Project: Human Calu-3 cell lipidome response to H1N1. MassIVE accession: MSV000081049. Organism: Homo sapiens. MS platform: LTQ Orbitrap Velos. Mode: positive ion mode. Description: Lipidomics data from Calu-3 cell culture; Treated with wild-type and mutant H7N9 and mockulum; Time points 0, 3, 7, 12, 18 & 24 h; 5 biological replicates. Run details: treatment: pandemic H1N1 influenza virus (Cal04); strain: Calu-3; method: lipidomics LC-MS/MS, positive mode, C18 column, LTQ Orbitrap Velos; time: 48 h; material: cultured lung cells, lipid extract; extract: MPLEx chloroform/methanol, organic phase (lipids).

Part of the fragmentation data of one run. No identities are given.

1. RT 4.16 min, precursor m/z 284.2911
• 284.2906 = 100
• 252.1669 = 32
• 200.0998 = 16
• 214.1152 = 8
• 170.0898 = 7
• 166.9975 = 5
• 194.9923 = 5
• 225.0020 = 4
• 178.9975 = 4
• 141.0638 = 3
• 160.9742 = 3
• 222.9654 = 3
• 206.9923 = 2
• 124.9980 = 2
• 168.9770 = 1
• 171.0737 = 1
• 164.9187 = 1
• 210.1463 = 1

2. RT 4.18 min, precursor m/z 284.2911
• 252.1172 = 100
• 266.1693 = 71
• 267.2399 = 36
• 200.1678 = 34
• 214.1650 = 16
• 242.1331 = 12
• 210.0878 = 11
• 248.2118 = 11
• 254.2206 = 8
• 238.2769 = 7
• 239.1525 = 7
• 242.9721 = 6
• 170.1124 = 6
• 133.1688 = 6
• 221.1277 = 5
• 203.1072 = 5
• 240.0819 = 5
• 247.2685 = 4

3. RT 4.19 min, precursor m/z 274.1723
• 274.1721 = 100
• 173.1257 = 98
• 128.0687 = 49
• 116.0690 = 18
• 130.0844 = 12
• 185.1255 = 8
• 242.1458 = 7
• 113.0693 = 6
• 169.9993 = 5
• 196.1089 = 4
• 156.1359 = 3
• 199.1412 = 3
• 236.0991 = 3
• 147.1103 = 2
• 98.9741 = 2
• 231.1301 = 2
• 210.1207 = 2
• 102.0534 = 1

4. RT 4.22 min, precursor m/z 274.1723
• 173.1205 = 100
• 257.1042 = 88
• 128.1649 = 25
• 242.1699 = 21
• 239.1737 = 17
• 256.1670 = 13
• 147.1144 = 12
• 274.1710 = 12
• 246.1205 = 9
• 197.2214 = 7
• 196.1343 = 5
• 211.1034 = 4
• 221.2583 = 4
• 146.0159 = 4
• 159.1024 = 4
• 238.0885 = 3
• 214.1055 = 3
• 116.0316 = 3

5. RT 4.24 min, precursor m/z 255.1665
• 237.1042 = 100
• 195.1182 = 25
• 199.0655 = 23
• 219.2548 = 15
• 238.1731 = 9
• 185.1941 = 8
• 209.2254 = 6
• 141.1060 = 4
• 223.2097 = 4
• 197.0439 = 4
• 155.0083 = 4
• 135.1177 = 3
• 121.0851 = 3
• 113.1530 = 3
• 129.0874 = 3
• 228.0513 = 2
• 227.1876 = 2
• 125.1225 = 2

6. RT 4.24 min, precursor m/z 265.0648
• 265.0642 = 100
• 222.9730 = 36
• 223.9747 = 26
• 188.9792 = 10
• 247.2375 = 4
• 247.0532 = 4
• 216.9717 = 3
• 121.0991 = 2
• 224.9764 = 2
• 247.1281 = 2
• 229.1951 = 2
• 207.1231 = 2
• 109.0998 = 1
• 122.0701 = 1
• 247.2001 = 1
• 175.1200 = 1
• 123.1152 = 1
• 95.0842 = 1

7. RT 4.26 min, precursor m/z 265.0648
• 247.1731 = 100
• 206.1426 = 20
• 166.9581 = 11
• 248.0430 = 11
• 237.2506 = 11
• 223.2358 = 10
• 229.1485 = 9
• 163.1475 = 7
• 149.0267 = 6
• 205.0941 = 6
• 179.1486 = 5
• 219.0869 = 5
• 203.0814 = 4
• 255.9173 = 4
• 141.0841 = 3
• 151.0088 = 3
• 238.8941 = 3
• 154.0915 = 3

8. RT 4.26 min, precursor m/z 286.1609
• 177.0648 = 100
• 198.1093 = 26
• 154.0837 = 23
• 126.0895 = 13
• 114.0533 = 10
• 226.9969 = 10
• 242.1353 = 8
• 168.0741 = 8
• 224.9630 = 6
• 226.0060 = 6
• 200.0999 = 6
• 168.9931 = 5
• 160.9740 = 5
• 196.9872 = 4
• 124.9977 = 4
• 113.0689 = 4
• 222.9651 = 3
• 251.1947 = 3

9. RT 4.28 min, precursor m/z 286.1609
• 242.1357 = 100
• 269.1200 = 14
• 268.0844 = 11
• 154.1068 = 7
• 198.1746 = 5
• 177.1275 = 4
• 200.0775 = 4
• 210.2274 = 3
• 170.0737 = 3
• 226.1957 = 3
• 254.2294 = 2
• 114.0645 = 2
• 142.0977 = 2
• 168.1045 = 2
• 145.1690 = 2
• 251.1225 = 2
• 243.0847 = 1
• 113.1337 = 1

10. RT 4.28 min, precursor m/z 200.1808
• 200.1811 = 100
• 171.0738 = 3
• 177.0057 = 2
• 182.1512 = 1

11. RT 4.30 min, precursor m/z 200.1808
• 183.0941 = 100
• 182.0857 = 95
• 159.0274 = 50
• 165.2049 = 35
• 154.1516 = 19
• 140.1173 = 13
• 147.0873 = 10
• 157.9747 = 9
• 140.9814 = 9
• 159.9846 = 6
• 126.9839 = 5
• 155.0884 = 5
• 197.0900 = 4
• 172.0889 = 4
• 70.0977 = 4

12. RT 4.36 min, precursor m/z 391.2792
• 279.0851 = 100
• 148.9280 = 75
• 113.0392 = 24
• 261.0870 = 17
• 166.9748 = 16
• 373.1349 = 5
• 374.0742 = 1
• 346.9327 = 1

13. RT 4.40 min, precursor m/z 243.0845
• 225.1605 = 100
• 226.1457 = 52
• 199.0804 = 33
• 198.1142 = 26
• 201.2308 = 19
• 183.1012 = 18
• 207.1067 = 17
• 154.1530 = 10
• 139.0589 = 8
• 197.0983 = 7
• 114.0103 = 6
• 140.9633 = 6
• 155.0918 = 5
• 161.0935 = 5
• 171.1148 = 5
• 111.0071 = 5
• 147.1711 = 4
• 129.0800 = 4

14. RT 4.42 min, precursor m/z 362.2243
• 172.1276 = 100
• 345.0749 = 99
• 344.1812 = 61
• 249.1292 = 53
• 302.9176 = 27
• 327.2254 = 25
• 302.0248 = 24
• 317.1726 = 22
• 333.2158 = 19
• 317.8612 = 16
• 320.8322 = 15
• 299.1674 = 14
• 316.1898 = 14
• 330.2184 = 14
• 326.1050 = 12
• 318.8943 = 11
• 281.0698 = 10
• 128.8927 = 10

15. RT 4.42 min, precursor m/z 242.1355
• 198.1093 = 100
• 242.1352 = 74
• 126.0895 = 26
• 154.0839 = 13
• 216.0731 = 9
• 172.0840 = 8
• 200.0789 = 5
• 189.8782 = 4
• 98.0952 = 3
• 218.8622 = 3
• 225.1443 = 2
• 171.8681 = 2
• 224.1593 = 2
• 161.1305 = 1
• 199.8753 = 1
• 154.1202 = 1

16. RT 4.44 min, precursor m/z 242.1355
• 198.0654 = 100
• 154.1290 = 41
• 225.1637 = 34
• 224.2155 = 29
• 126.1372 = 11
• 182.1170 = 5
• 199.1631 = 5
• 186.2141 = 5
• 211.2637 = 5
• 207.2444 = 3
• 184.1763 = 3
• 214.1766 = 2
• 210.1310 = 2
• 183.0859 = 2
• 141.1087 = 2
• 140.0987 = 2
• 196.1603 = 1
• 88.1158 = 1

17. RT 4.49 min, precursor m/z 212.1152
• 142.0828 = 100
• 194.1006 = 73
• 195.1581 = 30
• 180.1335 = 23
• 166.1096 = 13
• 151.9876 = 12
• 193.1147 = 12
• 153.1825 = 9
• 69.0917 = 7
• 141.0891 = 7
• 167.1368 = 7
• 130.1073 = 6
• 184.7893 = 5
• 94.1130 = 5
• 150.0159 = 4
• 111.1012 = 4
• 184.1129 = 3
• 125.1003 = 3

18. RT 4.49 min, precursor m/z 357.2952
• 316.8531 = 100
• 267.9634 = 30
• 115.0373 = 29
• 326.8488 = 23
• 227.9215 = 14
• 298.8405 = 5
• 287.0030 = 3
• 177.0272 = 2
• 268.9675 = 2
• 163.0123 = 2
• 317.8550 = 2
• 328.3147 = 2
• 280.8781 = 2
• 128.9499 = 2
• 322.0361 = 2
• 297.8074 = 2
• 316.8878 = 2
• 201.0661 = 2

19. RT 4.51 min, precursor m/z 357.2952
• 245.0959 = 100
• 115.0772 = 32
• 132.9529 = 21
• 339.1580 = 14
• 227.1674 = 13
• 113.1198 = 12
• 340.0808 = 8
• 299.1906 = 8
• 257.0980 = 4
• 313.9398 = 4
• 341.0165 = 3
• 87.0744 = 3
• 316.9534 = 2
• 312.9904 = 2
• 245.8542 = 2
• 325.2788 = 2
• 215.2138 = 2
• 297.9476 = 2

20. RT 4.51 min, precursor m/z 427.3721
• 111.0425 = 100
• 129.0527 = 67
• 101.0583 = 54
• 136.0598 = 12
• 269.2062 = 7
• 147.0626 = 6
• 191.1029 = 3
• 219.9444 = 3
• 99.1147 = 2
• 342.3181 = 2

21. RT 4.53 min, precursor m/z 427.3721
• 269.1331 = 100
• 287.1751 = 31
• 128.9702 = 15
• 410.1148 = 6
• 141.1707 = 4
• 111.0505 = 4
• 409.2693 = 4
• 367.0651 = 3
• 251.1670 = 2
• 369.2194 = 2
• 288.2133 = 1

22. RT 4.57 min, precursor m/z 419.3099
• 275.0362 = 100
• 127.0229 = 55
• 293.1673 = 33
• 401.0578 = 29
• 402.1711 = 19
• 149.0373 = 15
• 297.2538 = 5
• 321.2378 = 4
• 361.1298 = 4
• 335.2274 = 3
• 340.0110 = 3
• 154.9899 = 3
• 410.7654 = 3
• 383.9151 = 3
• 378.8786 = 2
• 391.9467 = 2
• 375.3557 = 2
• 291.0945 = 2

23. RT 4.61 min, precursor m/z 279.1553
• 149.0210 = 100
• 166.1204 = 29
• 261.2182 = 25
• 109.0996 = 19
• 95.0844 = 14
• 261.1413 = 14
• 123.1158 = 13
• 147.8400 = 13
• 146.1023 = 13
• 219.0571 = 12
• 105.8466 = 12

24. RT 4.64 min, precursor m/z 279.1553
• 205.1129 = 100
• 261.1897 = 29
• 148.9814 = 16
• 167.0221 = 10
• 237.9876 = 9
• 218.9956 = 7
• 262.0709 = 6
• 243.2293 = 6
• 166.1693 = 5
• 233.2169 = 4
• 209.2107 = 3
• 251.2068 = 3
• 165.1065 = 3
• 109.1158 = 3
• 247.2014 = 3
• 147.1234 = 2
• 237.0475 = 2
• 191.2101 = 2

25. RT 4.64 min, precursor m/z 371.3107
• 111.0425 = 100
• 129.0528 = 77
• 101.0584 = 46
• 195.0322 = 14
• 147.0629 = 13
• 361.9567 = 12
• 268.2588 = 12
• 285.0071 = 11
• 138.9911 = 8
• 128.9517 = 6
• 219.0535 = 5
• 130.0826 = 4
• 355.7136 = 4
• 116.9667 = 4
• 111.0017 = 4
• 114.1066 = 4

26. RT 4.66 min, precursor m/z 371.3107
• 259.1717 = 100
• 241.1994 = 23
• 128.9991 = 20
• 355.1187 = 18
• 147.0644 = 16
• 353.1252 = 9
• 111.0562 = 5
• 310.9302 = 4
• 354.2032 = 4
• 268.3350 = 2
• 271.2184 = 2
• 307.9433 = 2
• 328.8015 = 1
• 179.1231 = 1
• 330.1205 = 1
• 312.1646 = 1

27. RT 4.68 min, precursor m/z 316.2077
• 102.1270 = 100
• 298.1252 = 66
• 299.2376 = 40
• 184.1720 = 31
• 270.1449 = 21
• 118.0683 = 21
• 211.1755 = 18
• 257.1450 = 16
• 272.2568 = 15
• 255.1868 = 14
• 281.2998 = 14
• 227.1429 = 14
• 242.3071 = 13
• 256.1085 = 13
• 144.1640 = 11
• 195.0691 = 8
• 212.2604 = 8
• 185.2295 = 8

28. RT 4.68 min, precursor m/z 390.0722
• 390.0718 = 100
• 138.1257 = 30
• 288.1876 = 6
• 289.1901 = 3
• 116.0693 = 3
• 199.1416 = 2
• 243.1297 = 1
• 147.1248 = 1
• 146.0701 = 1
• 254.9253 = 1
• 266.7518 = 1
• 97.0047 = 1

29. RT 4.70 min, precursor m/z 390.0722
• 372.2099 = 100
• 373.1785 = 85
• 288.0140 = 54
• 355.0946 = 32
• 199.1861 = 31
• 329.9812 = 19
• 319.9153 = 19
• 330.9290 = 15
• 249.8954 = 15
• 243.2310 = 14
• 332.2900 = 13
• 182.1618 = 12
• 315.0034 = 11
• 362.2257 = 11
• 170.0493 = 11
• 185.1402 = 11
• 138.1317 = 10
• 289.3179 = 10

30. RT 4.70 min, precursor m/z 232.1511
• 170.1150 = 100
• 107.0688 = 64
• 214.1771 = 57
• 174.1249 = 46
• 173.0940 = 23
• 158.0943 = 10
• 162.0484 = 10
• 200.1041 = 9
• 157.0732 = 8
• 105.0329 = 7
• 170.9951 = 7
• 175.1080 = 6
• 143.1036 = 6
• 163.8638 = 5

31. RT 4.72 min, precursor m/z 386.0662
• 386.0655 = 100
• 138.1256 = 61
• 110.0943 = 3
• 106.8768 = 3
• 139.1293 = 3
• 136.1117 = 3
• 331.1667 = 3
• 212.8345 = 3
• 103.0388 = 3
• 271.3422 = 2
• 269.2130 = 2

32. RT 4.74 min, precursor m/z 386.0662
• 368.0876 = 100
• 369.2073 = 44
• 301.0370 = 21
• 326.0630 = 13
• 377.3907 = 13
• 350.1822 = 13
• 256.2912 = 12
• 255.2368 = 11
• 351.2946 = 10
• 274.1443 = 8
• 322.7010 = 8
• 328.2461 = 7
• 327.0793 = 7
• 279.1453 = 6
• 284.1964 = 6
• 230.0941 = 6
• 358.8132 = 6
• 316.0634 = 5

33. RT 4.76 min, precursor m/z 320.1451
• 292.1500 = 100
• 250.1511 = 96
• 133.0629 = 92
• 124.0739 = 71
• 179.0675 = 69
• 320.1446 = 53
• 114.0898 = 9
• 142.0842 = 7
• 152.1046 = 6
• 127.0847 = 6
• 105.0683 = 4
• 238.1513 = 4
• 168.0741 = 3
• 170.0788 = 3
• 250.0684 = 2
• 207.0620 = 2
• 288.1239 = 2
• 123.0420 = 2

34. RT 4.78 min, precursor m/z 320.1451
• 250.1127 = 100
• 179.0080 = 87
• 292.1039 = 87
• 132.9939 = 38
• 114.1213 = 12
• 238.1884 = 4
• 288.1612 = 3
• 292.7745 = 2
• 207.1100 = 2
• 302.3125 = 1
• 303.2318 = 1
• 177.8317 = 1

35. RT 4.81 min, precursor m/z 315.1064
• 297.1009 = 100
• 117.0840 = 58
• 269.2001 = 55
• 255.1394 = 31
• 271.0810 = 29
• 187.0853 = 24
• 245.1434 = 24
• 298.1041 = 21
• 241.2109 = 21
• 270.0345 = 14
• 287.2192 = 12
• 124.0781 = 12
• 267.1566 = 11
• 259.0908 = 10
• 171.1372 = 9
• 283.0219 = 8
• 254.1209 = 7
• 183.0034 = 7

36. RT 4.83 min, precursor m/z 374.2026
• 356.1947 = 100
• 304.1069 = 64
• 286.0774 = 27
• 357.1361 = 12
• 274.1561 = 3
• 355.2224 = 2
• 329.3578 = 1
• 339.2179 = 1
• 311.3107 = 1

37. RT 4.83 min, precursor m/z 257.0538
• 159.0780 = 100
• 131.0837 = 24
• 257.0529 = 16
• 131.0474 = 8
• 144.0550 = 3
• 141.0677 = 3
• 117.0682 = 3
• 169.0737 = 1
• 119.0476 = 1
• 240.1921 = 1
• 233.8970 = 1
• 129.0680 = 1

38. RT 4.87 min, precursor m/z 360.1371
• 290.1036 = 100
• 247.0540 = 84
• 270.2025 = 38
• 136.0713 = 32
• 320.8500 = 25
• 252.1309 = 9
• 271.2059 = 8
• 330.8443 = 5
• 269.9624 = 5
• 343.0293 = 4
• 289.1106 = 4
• 208.1411 = 4
• 250.1513 = 4
• 240.1301 = 3
• 271.9602 = 3
• 319.8517 = 3
• 163.0426 = 2
• 214.0024 = 2

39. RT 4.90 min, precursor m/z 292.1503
• 124.0738 = 100
• 292.1495 = 26
• 142.0840 = 6
• 227.9224 = 3
• 262.0692 = 2
• 251.9216 = 2
• 133.0630 = 2
• 261.0340 = 1
• 105.0680 = 1

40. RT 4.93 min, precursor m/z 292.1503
• 124.1352 = 100
• 274.1783 = 18
• 275.1650 = 15
• 256.9355 = 9
• 260.1198 = 4
• 173.1984 = 3
• 250.9163 = 3
• 230.0204 = 3
• 262.1459 = 3
• 232.8452 = 3
• 203.0422 = 3
• 211.9619 = 2
• 261.0667 = 2
• 236.0535 = 2
• 262.8503 = 2
• 229.2899 = 2
• 206.9379 = 2
• 114.9602 = 2

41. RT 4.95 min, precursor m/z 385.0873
• 367.1457 = 100
• 255.2467 = 37
• 327.1508 = 31
• 368.1183 = 27
• 324.9839 = 27
• 273.1787 = 22
• 353.1872 = 21
• 241.1156 = 19
• 323.0242 = 14
• 340.1241 = 13
• 339.1533 = 10
• 329.1420 = 9
• 293.7277 = 9
• 297.1969 = 9
• 265.0702 = 9
• 340.8987 = 9
• 259.1976 = 9
• 253.0443 = 8

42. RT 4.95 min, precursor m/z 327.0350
• 327.0350 = 100
• 98.9828 = 60
• 174.9895 = 15
• 280.8082 = 5
• 165.0285 = 4
• 233.0338 = 3
• 133.0027 = 2
• 105.0323 = 2
• 240.1558 = 2
• 318.8502 = 2
• 290.8020 = 2
• 303.8232 = 2
• 117.0084 = 2
• 153.0678 = 2
• 224.9725 = 2
• 164.9183 = 2
• 250.9954 = 2
• 133.0832 = 2

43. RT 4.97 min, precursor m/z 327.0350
• 251.0159 = 100
• 269.2657 = 14
• 309.2393 = 11
• 174.8859 = 8
• 253.2376 = 6
• 267.0512 = 5
• 285.9425 = 5
• 240.1368 = 5
• 300.9144 = 4
• 283.1582 = 4
• 239.0582 = 3
• 308.2949 = 3
• 197.2070 = 3
• 257.1864 = 3
• 233.1439 = 3
• 299.1599 = 3
• 290.9366 = 2
• 310.0416 = 2

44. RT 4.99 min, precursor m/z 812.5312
• 725.6238 = 100
• 627.6227 = 98
• 605.6678 = 96
• 207.8970 = 69
• 714.6511 = 47
• 795.4827 = 37
• 781.2756 = 16
• 454.1967 = 8
• 738.9929 = 8
• 701.2650 = 8
• 692.7234 = 7
• 728.1232 = 7
• 794.0107 = 7
• 707.6495 = 6
• 516.4170 = 6
• 796.1117 = 6
• 645.6411 = 6
• 607.9957 = 5

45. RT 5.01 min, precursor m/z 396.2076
• 378.4406 = 100
• 379.2534 = 69
• 172.0608 = 46
• 361.2598 = 36
• 369.9404 = 24
• 307.1004 = 23
• 336.0321 = 15
• 309.1725 = 14
• 153.0081 = 13
• 354.8242 = 12
• 293.2621 = 12
• 338.2281 = 12
• 384.6827 = 11
• 297.2011 = 11
• 276.2294 = 10
• 352.9073 = 10
• 263.1581 = 9
• 326.2333 = 9

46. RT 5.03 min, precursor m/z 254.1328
• 236.2771 = 100
• 237.1706 = 34
• 172.1206 = 23
• 196.0376 = 16
• 195.1408 = 16
• 198.1552 = 11
• 225.9792 = 8
• 208.2048 = 8
• 194.1328 = 7
• 238.0109 = 6
• 161.0144 = 5
• 210.1388 = 5
• 211.2541 = 4
• 213.0483 = 4
• 183.9614 = 4
• 148.1250 = 3
• 193.1507 = 3
• 139.0841 = 3

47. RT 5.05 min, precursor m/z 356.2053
• 356.2047 = 100
• 286.1275 = 71
• 250.1512 = 53
• 316.8535 = 12
• 267.9638 = 5
• 274.1276 = 4
• 326.8485 = 3
• 127.0847 = 2
• 320.2296 = 1
• 188.0809 = 1
• 100.1109 = 1
• 152.1040 = 1

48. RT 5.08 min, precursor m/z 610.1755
• 355.0645 = 100
• 221.0808 = 25
• 285.0052 = 24
• 149.0425 = 18
• 299.0573 = 17
• 281.0466 = 12
• 400.9784 = 11
• 239.0912 = 11
• 415.0301 = 7
• 418.9897 = 5
• 167.0534 = 4
• 344.9715 = 4
• 266.9957 = 3
• 326.9632 = 2
• 373.0813 = 2
• 225.0386 = 2
• 147.0628 = 1
• 356.6573 = 1

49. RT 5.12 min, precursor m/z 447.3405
• 289.1340 = 100
• 307.1980 = 83
• 141.0860 = 69
• 431.0880 = 62
• 430.1262 = 62
• 389.2387 = 40
• 429.0213 = 28
• 387.0276 = 22
• 377.0925 = 18
• 312.9550 = 13
• 416.1068 = 13
• 361.9786 = 13
• 415.3326 = 11
• 426.0108 = 11
• 375.0890 = 10
• 412.2537 = 9
• 99.1122 = 9
• 411.1837 = 9

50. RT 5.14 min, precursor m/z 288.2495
• 106.0848 = 100
• 227.1969 = 36
• 178.0681 = 26
• 288.2494 = 20
• 177.0647 = 8
• 229.1398 = 4
• 270.2383 = 4
• 265.9368 = 3
• 270.1086 = 3
• 228.0468 = 3
• 256.0556 = 2
• 124.9981 = 2
• 109.0996 = 2
• 224.9619 = 2
• 162.9711 = 1
• 155.1240 = 1
• 108.0513 = 1
• 226.2125 = 1

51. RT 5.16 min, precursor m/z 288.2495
• 106.0718 = 100
• 227.0940 = 43
• 270.0602 = 40
• 271.0361 = 26
• 229.0605 = 16
• 178.1298 = 10
• 253.1548 = 10
• 256.0804 = 6
• 250.1508 = 6
• 251.9466 = 5
• 246.0822 = 4
• 242.2024 = 4
• 258.1039 = 4
• 194.0088 = 4
• 245.3097 = 4
• 228.1619 = 4
• 176.9391 = 4
• 199.1947 = 4

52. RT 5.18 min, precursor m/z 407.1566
• 389.3704 = 100
• 291.0884 = 69
• 273.1103 = 66
• 390.1914 = 60
• 347.0436 = 59
• 331.2852 = 56
• 349.1865 = 41
• 388.6504 = 38
• 323.2179 = 22
• 364.8874 = 21
• 321.9734 = 17
• 319.1715 = 16
• 362.9429 = 16
• 325.2282 = 14
• 155.0443 = 12
• 361.3337 = 12
• 398.1106 = 12
• 291.9906 = 12

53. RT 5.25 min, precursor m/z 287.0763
• 177.0647 = 100
• 287.0771 = 79
• 154.1202 = 6
• 107.0475 = 6
• 224.9619 = 4
• 255.0528 = 4
• 160.9739 = 3
• 124.9979 = 3
• 97.0035 = 3
• 157.0585 = 3
• 222.9645 = 2
• 227.0430 = 2
• 98.9827 = 2
• 162.9707 = 2
• 135.0188 = 2
• 171.1460 = 2
• 227.1349 = 1
• 111.0189 = 1

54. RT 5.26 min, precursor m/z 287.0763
• 177.0377 = 100
• 269.2450 = 25
• 255.0726 = 19
• 193.0766 = 13
• 270.2503 = 12
• 227.1192 = 11
• 154.1942 = 9
• 225.0458 = 8
• 171.1151 = 4
• 259.2263 = 4
• 187.0768 = 3
• 163.1483 = 3
• 284.9458 = 3
• 237.1439 = 2
• 147.1026 = 2
• 243.0830 = 2
• 123.1419 = 2
• 245.9641 = 2

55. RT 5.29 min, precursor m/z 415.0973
• 397.3473 = 100
• 383.2236 = 30
• 270.1573 = 26
• 398.2046 = 25
• 355.0838 = 20
• 227.1276 = 18
• 406.4800 = 17
• 326.9694 = 16
• 357.2691 = 15
• 296.2162 = 15
• 256.1884 = 14
• 217.1744 = 14
• 371.0159 = 13
• 379.1822 = 13
• 398.8942 = 13
• 345.0043 = 12
• 333.0374 = 12
• 407.1521 = 10

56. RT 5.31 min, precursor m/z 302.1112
• 285.2137 = 100
• 284.1098 = 91
• 243.0688 = 30
• 270.2971 = 24
• 258.0542 = 22
• 274.1388 = 20
• 256.0391 = 14
• 257.1824 = 10
• 139.9298 = 10
• 239.1083 = 10
• 242.0989 = 10
• 172.0584 = 9
• 111.0184 = 9
• 241.2240 = 8
• 227.2569 = 8
• 265.9372 = 8
• 167.0643 = 7
• 203.9486 = 7

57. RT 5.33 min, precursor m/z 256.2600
• 159.0248 = 100
• 238.1508 = 25
• 239.0821 = 25
• 158.1532 = 6
• 221.2019 = 4
• 212.0513 = 4
• 214.9017 = 4
• 224.1384 = 3
• 186.1692 = 3
• 213.1613 = 3
• 196.0857 = 3
• 131.0545 = 2
• 198.1361 = 2
• 182.1087 = 1
• 136.0346 = 1
• 210.2324 = 1
• 211.1234 = 1
• 114.0703 = 1

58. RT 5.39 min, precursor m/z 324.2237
• 142.0955 = 100
• 254.1463 = 64
• 186.0846 = 61
• 212.1725 = 56
• 210.1569 = 50
• 113.0694 = 36
• 324.2271 = 23
• 193.1306 = 12
• 306.2495 = 12
• 195.1462 = 12
• 99.0791 = 10
• 130.0957 = 8
• 256.1619 = 6
• 264.9825 = 4
• 168.0742 = 4
• 170.0899 = 4
• 280.2347 = 3
• 278.8087 = 3

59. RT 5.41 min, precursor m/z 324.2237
• 254.1313 = 100
• 212.1340 = 50
• 256.1933 = 17
• 210.0959 = 15
• 186.1272 = 6
• 142.0886 = 4
• 306.2993 = 4
• 280.2133 = 3
• 307.2361 = 2
• 238.1991 = 2
• 264.0632 = 1
• 289.1905 = 1
• 294.0945 = 1
• 227.1513 = 1

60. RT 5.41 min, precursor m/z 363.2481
• 149.0211 = 100
• 307.0971 = 91
• 363.2450 = 46
• 322.8475 = 36
• 142.1211 = 13
• 106.8736 = 11
• 308.1034 = 10
• 152.8211 = 8
